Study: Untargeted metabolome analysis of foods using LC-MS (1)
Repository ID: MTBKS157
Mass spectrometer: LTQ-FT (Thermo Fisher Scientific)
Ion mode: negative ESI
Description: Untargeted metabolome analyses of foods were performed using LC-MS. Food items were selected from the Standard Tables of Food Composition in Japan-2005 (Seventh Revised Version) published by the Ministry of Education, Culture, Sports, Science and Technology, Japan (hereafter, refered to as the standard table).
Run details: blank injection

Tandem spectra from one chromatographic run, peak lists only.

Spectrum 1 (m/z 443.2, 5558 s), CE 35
135.0  103
179.1  171
243.2  155
317.9  179
335.4  160
353.2  352
371.5  119
387.4  999
388.3  244
389.4  143
390.4  103
397.4  101
399.3  118
407.3  410
415.4  137
424.6  291
425.3  503
425.9  117

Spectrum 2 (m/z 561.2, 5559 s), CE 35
180.9  279
213.3  172
277.3  268
285.2  194
326.3  171
329.2  219
446.2  213
475.5  358
479.5  173
493.6  344
502.8  242
514.6  395
515.3  999
523.9  304
525.4  431
543.3  403
544.4  767
551.8  283

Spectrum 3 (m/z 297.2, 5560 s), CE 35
183.0  145
225.2  73
253.3  999
259.9  44
261.9  392
269.4  47
279.2  762
281.3  73

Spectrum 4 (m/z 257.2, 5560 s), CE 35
158.2  46
161.9  51
179.2  61
184.1  60
203.1  77
204.9  59
212.2  399
212.9  80
214.2  317
221.0  47
222.0  105
222.9  61
228.0  158
230.2  49
240.2  999
241.1  238
243.0  42

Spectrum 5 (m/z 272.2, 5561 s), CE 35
93.1  70
111.9  46
130.0  42
212.1  69
225.3  71
226.2  587
228.2  284
228.8  52
236.2  92
242.2  52
243.1  59
245.2  75
252.3  81
254.2  999
255.1  58
257.1  73

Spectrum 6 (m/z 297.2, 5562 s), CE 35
183.0  51
225.4  67
253.3  999
262.0  361
279.2  549

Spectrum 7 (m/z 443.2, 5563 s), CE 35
259.2  97
293.0  68
323.2  138
331.3  147
339.3  74
353.3  422
355.3  82
379.3  131
387.5  999
388.6  111
389.4  240
391.2  107
397.3  380
399.4  237
405.6  112
407.5  336
424.7  261
425.4  288

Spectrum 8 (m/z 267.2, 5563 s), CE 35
223.2  68
239.3  91
249.2  999

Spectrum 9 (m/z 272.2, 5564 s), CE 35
226.3  999
236.4  95
242.5  201
244.3  165
254.3  263
255.0  199

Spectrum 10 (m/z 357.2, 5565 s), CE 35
243.2  70
271.2  56
299.3  82
313.2  53
339.3  999
340.8  40
341.4  188

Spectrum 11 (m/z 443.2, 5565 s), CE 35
126.8  68
169.2  62
277.3  90
329.5  74
349.0  214
353.2  429
355.4  86
367.4  53
387.4  999
388.5  135
389.6  130
399.4  265
400.3  68
406.4  193
407.3  189
424.6  419
425.4  242
426.7  88

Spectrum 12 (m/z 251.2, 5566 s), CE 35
120.6  135
150.9  101
165.3  84
209.2  999
233.8  227
236.2  349
